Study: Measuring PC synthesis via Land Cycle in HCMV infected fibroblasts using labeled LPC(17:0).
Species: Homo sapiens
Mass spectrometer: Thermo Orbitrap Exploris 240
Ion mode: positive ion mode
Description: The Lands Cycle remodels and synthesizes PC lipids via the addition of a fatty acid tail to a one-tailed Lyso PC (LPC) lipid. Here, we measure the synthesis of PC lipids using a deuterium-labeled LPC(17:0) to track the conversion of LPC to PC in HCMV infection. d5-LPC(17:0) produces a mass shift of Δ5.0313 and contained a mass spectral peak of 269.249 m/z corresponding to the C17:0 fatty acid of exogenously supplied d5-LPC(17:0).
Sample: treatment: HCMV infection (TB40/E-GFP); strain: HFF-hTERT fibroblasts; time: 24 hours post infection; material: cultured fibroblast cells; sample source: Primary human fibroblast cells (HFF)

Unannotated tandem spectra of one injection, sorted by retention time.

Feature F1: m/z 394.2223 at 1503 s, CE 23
55.9991 47
58.9284 48
88.9782 80
101.8826 48
148.0399 47
228.9672 100
242.0843 49

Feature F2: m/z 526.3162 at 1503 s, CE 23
58.9010 91
58.9510 97
128.9293 84
130.0019 94
149.8247 92
253.0513 88
362.8531 100

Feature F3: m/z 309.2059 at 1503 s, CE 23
69.3964 100
172.8363 85
210.6525 88
299.1107 90

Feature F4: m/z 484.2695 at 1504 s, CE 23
57.9287 23
114.9297 21
130.1419 23
228.9679 33
369.2591 24
440.3943 20
452.9567 24
484.2752 100

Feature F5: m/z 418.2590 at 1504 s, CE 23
83.0850 58
88.9782 46
186.9675 51
202.0895 100
273.7413 47

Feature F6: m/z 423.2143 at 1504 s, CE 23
59.0228 5
79.0990 5
86.0519 5
99.0819 5
114.8845 5
120.0386 5
228.9645 5
277.9493 5
367.0399 5
423.2133 100

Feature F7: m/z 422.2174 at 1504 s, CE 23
97.0966 100
148.0405 94
161.9049 93
203.2053 92
406.2082 97

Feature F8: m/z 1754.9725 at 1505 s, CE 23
192.8964 63
202.0893 100
204.3383 58
228.9668 100
274.6317 59
312.7347 71
315.1333 75
337.1728 58
345.1399 69
346.2303 65
439.6565 70
792.2026 61
920.8295 73
1043.9003 77
1204.5929 68
1625.6678 69

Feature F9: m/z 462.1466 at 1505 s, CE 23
126.1598 95
242.7819 97
303.6905 98
341.1252 100

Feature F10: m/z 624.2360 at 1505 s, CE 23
107.1302 54
143.1741 54
202.0895 100
228.9709 70
346.7527 63
473.1297 48

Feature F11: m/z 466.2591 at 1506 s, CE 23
114.0471 66
117.9896 67
202.0894 100
226.2658 56
228.9599 61
308.7734 52

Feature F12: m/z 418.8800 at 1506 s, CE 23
92.8995 93
92.9043 96
154.1287 95
161.8752 99
203.0020 95
312.0931 100

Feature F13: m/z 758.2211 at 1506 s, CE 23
80.0379 6
84.1030 5
103.1346 6
149.0449 14
167.0557 7
172.0659 6
221.0848 14
221.2051 5
225.0430 13
228.9602 5
239.0955 19
263.0601 5
271.2756 5
281.0506 44
295.1035 9
297.0468 5
299.0614 100
304.1646 6
341.0167 11
355.0703 47
359.0277 45
415.0371 40
429.0886 76
461.3241 6
503.1068 69
517.7268 5
579.3364 5

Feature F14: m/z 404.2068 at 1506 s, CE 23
53.0459 70
97.1041 62
113.0165 57
118.0410 73
128.1141 63
161.1762 53
228.9650 100

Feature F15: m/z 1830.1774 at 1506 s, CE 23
253.1850 87
325.2241 79
588.2458 75
624.3320 98
832.1093 79
1797.4052 100

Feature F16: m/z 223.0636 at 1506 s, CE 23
84.0682 15
110.9176 13
193.0833 15
223.0628 100

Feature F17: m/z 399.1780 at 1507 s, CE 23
89.0958 2
140.1862 2
373.9054 2
399.1776 100

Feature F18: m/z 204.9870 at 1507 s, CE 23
88.9781 24
90.0543 12
111.9229 13
183.0964 11
204.9870 100

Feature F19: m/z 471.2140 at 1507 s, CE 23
62.9561 15
74.0091 14
94.9257 14
113.1110 14
152.8371 15
252.7274 14
471.2128 100

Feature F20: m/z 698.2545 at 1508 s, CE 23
88.9011 89
99.1025 95
102.1412 91
149.8999 83
231.0727 93
303.7409 87
325.3214 100
402.0862 84

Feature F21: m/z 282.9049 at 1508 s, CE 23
61.0097 57
87.0692 60
228.9647 100

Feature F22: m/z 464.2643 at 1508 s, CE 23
105.1297 43
161.1625 44
166.1793 42
181.8738 43
202.0894 84
228.9668 100
243.7892 48
293.8125 43
327.2891 55
356.2077 43
362.2667 44

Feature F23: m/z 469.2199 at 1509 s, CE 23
95.9816 20
160.9567 20
202.0895 43
228.9667 32
232.1143 20
258.7268 19
277.0919 20
305.8607 24
328.8777 19
469.2192 100

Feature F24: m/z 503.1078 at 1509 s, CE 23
73.9844 33
85.0166 52
149.0448 59
196.0428 38
281.0526 44
299.0622 100
310.8286 35
359.0306 44
415.0341 89

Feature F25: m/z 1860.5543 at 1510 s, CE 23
228.9575 74
228.9695 100
385.9203 56
694.8587 60
724.2552 72
1538.5963 69

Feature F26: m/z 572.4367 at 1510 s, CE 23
71.8824 92
77.9803 96
137.8763 80
274.2891 85
387.7911 100
511.3064 89
534.9485 81

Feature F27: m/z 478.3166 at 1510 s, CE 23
125.0752 87
129.1637 89
284.2762 92
373.2610 87
402.9637 86
404.3412 90
405.3494 86
459.0320 100

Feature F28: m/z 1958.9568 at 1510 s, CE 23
610.2569 88
1330.6959 87
1413.7042 100

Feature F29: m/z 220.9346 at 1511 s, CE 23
90.9766 100
138.0497 20
176.5565 25

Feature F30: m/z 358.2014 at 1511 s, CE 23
78.8905 72
154.0235 80
177.1507 84
325.8760 77
358.2034 100

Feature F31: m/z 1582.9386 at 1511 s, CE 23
194.2224 38
198.8945 44
202.0892 90
228.9696 100
307.7175 41
476.4383 42
658.8059 43
705.2717 45
775.6260 59
880.1342 45
892.1947 51
1460.0930 53

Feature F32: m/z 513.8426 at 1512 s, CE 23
59.3456 49
76.7371 58
89.3489 60
113.1693 61
214.7335 67
215.3271 65
228.9666 100
375.2632 63

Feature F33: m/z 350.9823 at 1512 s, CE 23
60.9984 46
61.9215 47
67.0517 44
90.9768 100
96.8776 46
167.8023 49
194.0897 44
201.9210 45
229.2282 52
272.9757 47
290.3487 55
306.1647 42
316.1766 47

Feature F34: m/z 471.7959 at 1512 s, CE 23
58.9927 89
74.9826 81
106.0778 82
122.9756 83
146.8891 100
186.0054 82
265.8122 76

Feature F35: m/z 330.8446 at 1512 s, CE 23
71.9757 100
172.2174 81
203.7626 81
307.2029 82

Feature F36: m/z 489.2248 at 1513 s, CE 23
76.0547 6
113.0204 5
118.1529 5
123.8424 5
392.1719 5
412.1565 5
489.2249 100

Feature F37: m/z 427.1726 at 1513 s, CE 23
68.0814 20
228.9674 25
320.9253 18
393.0642 22
427.1721 100

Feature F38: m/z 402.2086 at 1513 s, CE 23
50.7907 76
56.5359 90
59.6309 81
66.4175 91
70.7587 81
77.5031 92
87.1427 100
104.3893 82
146.7557 89
149.7166 96
294.6588 93

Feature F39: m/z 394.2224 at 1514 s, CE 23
88.9783 61
108.0070 55
193.8479 56
198.0482 57
228.9673 100
283.9051 51
354.6956 69

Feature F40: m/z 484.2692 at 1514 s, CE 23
106.0632 16
158.9558 15
202.0779 100
202.7797 14
218.0616 16
281.2793 15
302.3505 14
408.9911 13

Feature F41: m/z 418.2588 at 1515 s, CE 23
57.9089 16
87.9820 21
202.0779 100
228.9721 17
264.2060 16

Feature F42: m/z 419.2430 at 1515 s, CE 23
142.0672 17
202.0781 100
228.9597 61
228.9751 29
327.2306 19
381.2928 17
404.1153 20

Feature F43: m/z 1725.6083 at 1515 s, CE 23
168.1028 18
170.1506 18
176.6466 18
202.0779 100
273.4276 23
353.3045 18
672.7386 19
767.1620 20
821.7748 20
1174.4132 21

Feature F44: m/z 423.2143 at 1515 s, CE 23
57.9784 5
63.9517 6
74.0377 5
128.0142 5
219.9210 5
423.2141 100

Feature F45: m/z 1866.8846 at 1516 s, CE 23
151.2031 25
159.7005 28
170.0019 24
176.3952 24
182.4195 24
202.0780 100
304.9932 27
327.3257 30
382.1222 24
513.2361 23
672.3732 26
1039.8251 27
1237.0577 27
1416.3948 31

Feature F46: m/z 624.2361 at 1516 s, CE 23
137.0512 22
168.9332 23
202.0782 100
214.8512 20
228.9695 36
570.1872 23

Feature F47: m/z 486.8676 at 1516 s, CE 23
140.8458 18
155.8553 16
202.0780 100
228.9598 18
469.1823 17

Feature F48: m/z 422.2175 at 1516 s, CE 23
173.0193 20
202.0780 100
221.7728 20
387.2911 20

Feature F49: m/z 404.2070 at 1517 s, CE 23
199.1857 85
260.1498 100
370.9859 90
381.7041 88

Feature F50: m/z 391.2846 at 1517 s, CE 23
64.9197 39
185.8384 41
193.2342 47
228.9670 100
234.7456 39
304.9751 39
349.3762 55

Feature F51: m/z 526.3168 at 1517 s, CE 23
153.8514 67
228.9644 100
236.8449 72
430.8780 85
